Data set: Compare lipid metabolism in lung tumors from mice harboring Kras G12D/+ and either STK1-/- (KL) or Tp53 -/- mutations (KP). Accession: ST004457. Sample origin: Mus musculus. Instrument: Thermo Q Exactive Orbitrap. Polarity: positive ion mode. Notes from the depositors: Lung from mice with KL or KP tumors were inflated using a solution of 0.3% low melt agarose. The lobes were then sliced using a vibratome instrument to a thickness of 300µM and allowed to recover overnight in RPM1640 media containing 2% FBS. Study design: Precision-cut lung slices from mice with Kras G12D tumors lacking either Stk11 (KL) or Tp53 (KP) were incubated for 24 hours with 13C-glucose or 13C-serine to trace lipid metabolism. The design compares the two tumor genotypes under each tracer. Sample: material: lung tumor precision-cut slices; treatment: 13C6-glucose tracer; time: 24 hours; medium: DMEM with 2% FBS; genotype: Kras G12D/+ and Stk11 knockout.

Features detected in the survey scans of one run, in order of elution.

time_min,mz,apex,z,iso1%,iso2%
14.74,708.595,3.2e6,-,-,-
14.74,890.849,2.5e6,-,-,-
14.74,862.734,1.3e6,1,42,-
14.75,704.582,4.8e6,1,44,74
14.76,707.592,3.7e6,-,-,-
14.76,833.733,1.1e6,-,-,-
14.77,861.774,9.6e6,1,37,-
14.77,891.852,3.4e6,-,-,-
14.77,707.542,1.9e6,1,27,38
14.77,888.843,2.5e6,-,-,-
14.77,600.507,1.8e6,-,-,-
14.77,1502.408,1.3e6,-,-,-
14.77,933.841,1.2e6,1,48,-
14.78,889.845,3.6e6,-,-,-
14.78,887.840,2.4e6,-,-,-
14.78,1500.410,1.9e6,-,-,-
14.78,928.774,1.7e6,-,-,-
14.78,1498.410,1.4e6,-,-,-
14.78,936.791,1.3e6,1,39,-
14.79,927.820,9.6e6,-,-,-
14.79,648.592,9.5e6,1,46,12
14.79,940.738,3.1e6,1,82,34
14.79,828.713,2.9e6,-,-,-
14.79,892.855,1.9e6,-,-,-
14.79,826.767,1.8e6,1,37,-
14.79,600.608,1.4e6,1,42,-
14.80,580.528,1.4e6,-,-,-
14.81,882.761,2.0e6,-,-,-
14.81,1499.410,1.7e6,-,-,-
14.81,625.596,1.5e6,1,35,-
14.81,884.828,1.1e6,-,-,-
14.82,820.721,8.7e6,-,-,-
14.82,676.660,7.2e6,1,47,35
14.82,943.748,4.4e6,1,75,-
14.82,699.646,1.9e6,1,51,50
14.82,885.831,1.8e6,-,-,-
14.82,695.631,1.6e6,1,56,-
14.82,852.744,1.4e6,-,-,-
14.82,680.673,1.1e6,1,55,-
14.83,685.599,1.2e7,1,45,84
14.83,680.582,6.6e6,1,47,53
14.83,684.595,5.5e6,-,-,-
14.83,549.488,2.3e6,1,40,-
14.83,697.639,1.8e6,-,-,-
14.83,843.684,1.5e6,-,-,-
14.83,698.642,1.3e6,-,-,-
14.83,693.624,1.1e6,1,70,-
14.84,852.766,1.3e6,-,-,-
14.84,683.592,6.9e6,-,-,-
14.84,624.592,3.1e6,-,-,-
14.84,689.612,1.3e6,-,-,-
14.84,929.779,1.2e6,-,-,-
14.84,523.472,1.1e6,-,-,-
14.85,980.278,9.3e6,1,97,85
14.85,1501.410,1.6e6,-,-,-
14.85,840.728,1.3e6,1,58,-
14.85,620.634,1.2e6,-,-,-
14.86,955.833,2.0e6,-,-,-
14.86,828.684,1.6e6,-,-,-
14.86,804.684,1.2e6,1,45,-
14.87,827.710,5.1e6,-,-,-
14.87,846.754,1.1e6,1,59,-
14.89,806.570,1.8e6,-,-,-
14.89,1022.817,1.5e6,-,-,-
14.89,858.694,1.2e6,-,-,-
14.90,999.820,2.2e6,-,-,-
14.90,1001.836,1.6e6,-,-,-
14.90,861.680,1.1e6,-,-,-
14.91,971.770,1.1e6,-,-,-
14.91,735.614,2.2e6,1,52,71
14.92,902.728,8.3e6,-,-,-
14.92,1440.991,2.2e6,1,108,-
14.92,894.863,1.7e6,-,-,-
14.92,1423.964,1.7e6,1,81,45
14.92,733.608,1.7e6,1,75,-
14.92,860.676,1.6e6,-,-,-
14.92,573.487,1.3e6,1,59,-
14.92,1023.821,1.2e6,-,-,-
14.92,1002.839,1.1e6,-,-,-
14.93,674.608,4.5e6,1,44,-
14.93,759.573,1.7e6,-,-,-
14.93,692.619,1.6e6,-,-,-
14.93,730.598,1.4e6,1,63,94
14.93,643.661,1.0e6,-,-,-
14.94,866.723,8.6e6,-,-,-
14.94,969.764,3.9e6,-,-,-
14.94,1000.833,2.4e6,-,-,-
14.95,901.725,1.2e7,-,-,-
14.95,905.817,9.9e6,-,-,-
14.95,917.699,3.0e6,-,-,-
14.95,926.780,1.4e6,1,75,-
14.95,938.792,1.1e6,-,-,-
14.96,905.757,4.3e6,-,-,-
14.96,998.817,2.9e6,-,-,-
14.96,908.767,2.7e6,1,62,-
14.97,950.814,1.1e7,1,65,-
14.97,830.699,4.2e6,1,50,14
14.97,970.768,2.5e6,-,-,-
14.97,831.731,2.4e6,1,58,-
14.97,642.658,1.7e6,-,-,-
14.98,954.829,4.1e6,-,-,-
14.98,912.842,2.7e6,1,78,74
14.98,870.737,6.4e6,-,-,-
14.98,867.727,4.8e6,-,-,-
14.98,910.837,1.9e6,-,-,-
14.98,911.840,1.9e6,-,-,-
14.98,916.854,1.3e6,-,-,-
14.99,906.820,3.7e6,1,35,47
15.00,806.754,2.1e6,-,-,-
15.00,706.598,1.2e6,1,51,59
15.01,709.608,1.4e6,-,-,-
15.02,869.733,1.0e7,-,-,-
15.02,803.744,6.0e6,1,54,76
15.02,906.760,3.0e6,-,-,-
15.02,912.873,2.2e6,1,78,27
15.02,711.615,2.2e6,1,38,66
15.02,800.673,2.0e6,1,52,-
15.02,915.851,1.8e6,-,-,-
15.02,797.663,1.2e6,1,56,36
15.03,799.731,5.8e6,1,79,105
15.03,807.758,2.7e6,1,38,56
15.03,849.751,1.5e6,1,54,75
15.03,664.661,1.3e6,1,49,-
15.03,811.771,1.3e6,1,58,85
15.03,921.731,1.1e6,-,-,-
15.03,917.858,1.1e6,-,-,-
15.03,710.611,1.1e6,-,-,-
15.04,865.712,1.6e6,-,-,-
15.04,1556.399,1.3e6,1,59,-
15.04,1531.391,1.2e6,-,-,-
15.05,1529.381,1.4e6,-,-,-
15.06,1551.363,1.2e6,1,104,77
15.07,664.691,1.2e7,1,59,-
15.07,678.738,4.8e6,1,59,101
15.07,655.710,2.1e6,-,-,-
15.07,657.717,1.6e6,-,-,-
15.08,648.688,9.9e6,1,54,94
15.08,658.671,9.7e6,-,-,-
15.08,1322.264,8.3e6,1,83,51
15.08,673.629,7.9e6,1,32,-
15.08,674.725,4.5e6,1,47,82
15.08,666.747,1.8e6,1,44,67
15.08,686.765,1.7e6,1,31,28
15.08,1530.386,1.3e6,-,-,-
15.08,1555.396,1.3e6,-,-,-
15.09,646.681,8.4e6,1,54,-
15.09,662.684,7.7e6,1,60,-
15.09,660.677,4.8e6,1,65,-
15.09,642.668,4.2e6,1,53,-
15.09,682.752,4.1e6,1,54,69
15.09,641.664,3.4e6,-,-,-
15.09,660.727,3.2e6,-,-,-
15.09,677.735,2.8e6,-,-,-
15.09,661.731,2.2e6,-,-,-
15.09,1318.342,1.4e6,1,65,81
15.09,1316.336,1.2e6,1,82,-
15.09,1477.348,1.2e6,-,-,-
15.09,678.646,1.1e6,1,48,-
15.10,670.711,1.1e7,1,44,61
15.10,652.700,8.2e6,1,41,50
15.10,644.674,6.2e6,1,58,-
15.10,651.695,4.8e6,-,-,-
15.10,614.624,4.6e6,1,43,24
15.10,662.734,3.4e6,1,57,88
15.10,656.714,3.2e6,-,-,-
15.10,658.721,2.8e6,-,-,-
15.10,688.600,2.7e6,1,40,-
15.10,1310.316,1.1e6,1,50,66
15.11,659.674,3.8e6,-,-,-
15.11,640.661,7.6e6,-,-,-
15.11,608.634,4.7e6,1,51,-
15.11,681.748,2.6e6,-,-,-
15.11,709.692,2.2e6,1,53,20
15.11,659.724,2.0e6,-,-,-
15.12,610.641,1.7e6,1,38,-
15.14,556.530,6.8e6,1,44,-
15.14,1478.352,1.1e6,-,-,-
15.17,599.503,2.3e6,1,44,-
15.17,858.792,1.4e6,1,63,-
15.17,1449.980,1.1e6,1,118,57
15.17,843.687,1.0e6,1,67,-
15.18,658.649,1.1e7,1,54,19
15.18,565.555,4.5e6,1,43,16
15.18,872.752,2.1e6,-,-,-
15.18,1467.007,1.8e6,1,99,43
15.18,698.642,1.3e6,-,-,-
15.18,721.644,1.1e6,-,-,-
15.18,716.634,7.9e6,1,54,18
15.18,583.566,6.4e6,1,36,11
15.18,846.695,6.0e6,1,51,17
15.18,828.713,2.1e6,-,-,-
15.18,680.674,1.2e6,1,41,87
15.19,849.705,1.4e6,1,73,37
15.19,810.782,1.1e6,-,-,-
15.20,620.634,2.8e6,1,44,-
15.20,1353.372,2.2e6,-,-,-
15.21,535.508,1.1e6,-,-,-
15.22,934.786,7.5e6,1,66,22
15.22,852.646,1.0e6,1,72,-
15.23,868.740,8.0e6,-,-,-
15.23,871.750,5.5e6,-,-,-
15.23,832.775,3.3e6,-,-,-
15.23,1350.373,2.0e6,1,117,-
15.24,976.833,2.2e6,-,-,-
15.25,808.776,5.9e6,1,63,-
15.25,1354.371,1.6e6,-,-,-
15.25,811.786,1.1e6,1,62,-
15.26,674.608,1.7e6,1,65,-
15.27,847.740,3.0e6,-,-,-
15.30,610.575,1.7e6,1,33,-
15.30,1022.817,1.4e6,1,69,-
15.31,842.723,9.7e6,-,-,-
15.31,966.754,2.7e6,-,-,-
15.31,645.613,1.1e6,1,51,49
15.32,607.566,1.1e7,1,38,7
15.32,916.739,7.6e6,1,71,32
15.32,642.603,5.4e6,1,47,11
15.32,892.824,2.8e6,-,-,-
15.32,909.788,2.6e6,-,-,-
15.32,860.807,2.3e6,-,-,-
15.32,833.779,1.9e6,1,36,-
15.32,647.459,1.5e6,1,43,-
15.33,903.741,5.6e6,-,-,-
15.33,875.721,2.0e6,-,-,-
15.33,603.535,1.2e6,-,-,-
15.34,919.716,1.4e6,-,-,-
15.34,910.821,1.2e6,1,60,-
15.36,660.596,4.0e6,-,-,-
15.36,908.806,1.3e6,-,-,-
15.36,778.743,1.3e6,1,66,-
15.37,887.746,9.5e6,1,66,22
15.37,661.599,8.4e6,1,47,77
15.37,659.594,5.1e6,-,-,-
15.37,656.582,4.3e6,1,46,65
15.37,894.831,3.6e6,-,-,-
15.37,978.848,3.5e6,-,-,-
15.37,887.838,3.3e6,-,-,-
15.37,890.756,2.6e6,1,52,-
15.37,638.664,2.3e6,1,48,73
15.37,673.640,2.0e6,-,-,-
15.37,671.632,1.8e6,1,49,-
15.37,890.818,1.8e6,-,-,-
15.37,669.626,1.5e6,-,-,-
15.37,861.810,1.3e6,-,-,-
15.37,670.629,1.1e6,-,-,-
15.37,897.872,1.0e6,-,-,-
15.38,980.867,3.3e6,1,65,-
15.38,881.759,2.3e6,-,-,-
15.38,540.534,1.8e6,-,-,-
15.39,537.524,8.1e6,1,36,8
15.39,895.835,4.9e6,1,82,85
15.39,889.845,4.5e6,1,76,95
15.39,605.549,3.1e6,1,38,-
15.39,1004.864,2.2e6,-,-,-
15.39,903.720,1.3e6,-,-,-
15.39,945.764,9.9e6,1,58,22
15.39,893.828,4.2e6,-,-,-
15.39,893.858,3.5e6,1,56,57
15.39,888.842,3.2e6,-,-,-
15.39,899.847,2.8e6,1,55,55
15.39,891.821,2.7e6,-,-,-
15.39,884.768,2.7e6,-,-,-
15.39,886.835,1.7e6,-,-,-
15.39,609.524,1.5e6,1,44,-
15.39,952.776,1.2e6,-,-,-
15.39,868.774,1.1e6,1,57,-
15.40,954.849,8.1e6,1,80,-
15.40,865.765,3.7e6,1,73,-
15.40,892.855,2.6e6,-,-,-
15.40,907.873,1.1e6,-,-,-
15.41,942.754,5.7e6,1,62,29
15.41,646.650,1.6e6,-,-,-
15.44,785.739,1.2e7,1,48,17
15.44,664.660,1.8e6,-,-,-
15.45,676.624,9.6e6,1,48,16
15.45,681.579,1.1e6,1,41,-
15.47,684.767,1.0e7,1,39,61
15.47,678.655,1.6e6,1,57,-
15.47,690.695,1.1e6,-,-,-
15.48,680.754,1.2e7,1,57,106
15.48,676.741,1.0e7,1,48,95
15.48,674.642,3.9e6,1,63,29
15.48,688.781,3.5e6,1,20,32
15.48,967.758,2.3e6,-,-,-
15.49,761.630,1.7e6,1,65,101
15.49,1443.007,1.2e6,1,90,64
15.49,692.703,1.1e6,-,-,-
15.49,946.727,1.1e6,-,-,-
15.51,756.614,1.8e6,1,49,46
15.51,760.627,1.1e6,-,-,-
15.52,826.750,1.7e6,-,-,-
15.52,759.624,1.1e6,-,-,-
15.53,748.696,1.2e6,1,71,-
15.55,827.753,2.0e6,-,-,-
15.56,626.608,2.5e6,1,45,21
15.56,932.807,2.1e6,1,59,-
15.56,609.582,1.7e6,-,-,-
15.56,897.695,1.6e6,1,70,-
15.56,591.571,1.4e6,-,-,-
15.56,878.761,1.3e6,1,74,-
15.56,901.708,1.2e6,-,-,-
15.57,823.740,7.3e6,-,-,-
15.57,678.676,6.0e6,1,54,34
15.57,828.743,3.8e6,1,46,-
15.57,682.598,3.1e6,1,45,52
15.57,688.618,3.1e6,-,-,-
15.57,686.611,2.3e6,-,-,-
15.58,825.747,2.5e6,-,-,-
15.58,898.761,1.7e6,-,-,-
15.58,700.658,1.1e6,-,-,-
15.59,689.621,5.2e6,1,38,16
15.59,826.690,1.5e6,-,-,-
15.59,682.689,1.3e6,1,52,86
15.59,701.661,1.3e6,1,35,-
15.59,699.655,1.2e6,-,-,-
15.59,1054.297,1.1e7,1,99,92
15.59,687.615,6.3e6,-,-,-
15.59,899.765,2.0e6,1,54,-
15.59,697.646,1.2e6,1,48,-
15.59,829.762,1.2e6,-,-,-
15.60,685.608,3.4e6,-,-,-
15.60,900.704,1.8e6,-,-,-
15.60,697.589,1.3e6,-,-,-
15.61,820.730,6.6e6,-,-,-
15.61,897.755,6.2e6,-,-,-
15.61,823.679,1.4e6,-,-,-
15.62,977.757,1.9e6,1,66,-
15.62,901.769,1.1e6,-,-,-
15.63,664.660,1.1e7,1,45,19
15.63,646.649,7.9e6,1,58,-
15.63,830.765,1.1e6,-,-,-
15.65,912.792,2.9e6,1,34,-
15.66,728.634,2.0e6,1,46,-
15.66,783.718,1.3e6,1,69,-
15.66,648.656,1.1e6,-,-,-
15.66,780.708,1.0e6,1,52,-
15.66,824.743,2.5e6,-,-,-
15.66,622.650,1.8e6,1,41,28
15.66,901.799,1.4e6,-,-,-
15.67,831.766,1.5e6,-,-,-
15.68,1728.511,1.8e6,-,-,-
15.68,737.630,1.3e6,-,-,-
15.68,734.620,1.2e6,-,-,-
15.69,742.650,9.0e6,1,57,17
15.69,914.793,2.5e6,-,-,-
15.69,929.749,2.4e6,-,-,-
15.69,732.613,1.6e6,-,-,-
15.69,736.627,1.3e6,-,-,-
15.70,893.700,6.4e6,1,61,23
15.70,551.503,4.5e6,1,43,11
15.70,876.782,4.4e6,1,14,-
15.71,902.781,3.9e6,-,-,-
15.71,733.617,1.2e6,-,-,-
15.71,735.624,1.0e6,-,-,-
15.73,855.745,1.5e6,-,-,-
15.73,1016.771,2.9e6,1,68,36
15.73,953.757,2.3e6,-,-,-
15.73,915.795,1.5e6,-,-,-
15.74,813.684,6.8e6,1,53,-
15.74,811.670,2.0e6,1,51,-
15.74,1732.463,1.3e6,1,152,-
15.74,678.506,1.2e6,-,-,-
15.75,956.847,3.2e6,-,-,-
15.75,903.785,2.6e6,-,-,-
15.75,898.727,1.3e6,1,58,-
15.76,1727.508,1.4e6,-,-,-
15.77,1019.780,3.6e6,1,75,-
15.78,996.802,5.4e6,1,68,-
15.78,952.833,3.8e6,-,-,-
15.78,599.503,2.7e6,1,46,-
15.78,814.671,2.5e6,1,66,17
15.78,943.716,2.0e6,-,-,-
15.78,954.761,1.6e6,1,44,-
15.78,1470.026,1.4e6,1,51,-
15.79,928.744,6.1e6,-,-,-
15.79,957.849,2.5e6,-,-,-
15.79,952.796,1.2e6,1,52,-
15.79,625.519,1.2e6,-,-,-
15.79,1451.997,1.1e6,1,82,-
15.80,712.627,1.5e6,-,-,-
15.80,1021.787,1.1e6,-,-,-
15.80,713.630,3.1e6,1,57,92
15.80,708.614,2.9e6,1,47,47
15.80,717.644,1.5e6,1,45,36
15.80,1469.022,1.2e6,-,-,-
15.81,927.741,9.4e6,-,-,-
15.81,711.624,2.0e6,-,-,-
15.81,944.718,1.5e6,-,-,-
15.81,851.746,1.1e6,1,68,-
15.85,652.624,1.1e6,-,-,-
15.86,714.603,1.5e6,-,-,-
15.87,824.656,7.8e6,1,56,18
15.88,934.785,1.6e6,-,-,-
15.88,933.787,1.5e6,-,-,-
15.88,939.776,1.2e6,-,-,-
15.88,958.852,1.1e6,-,-,-
15.91,953.837,2.7e6,-,-,-
15.91,960.802,1.9e6,1,67,33
15.91,980.845,1.1e6,-,-,-
15.95,894.755,1.1e7,-,-,-
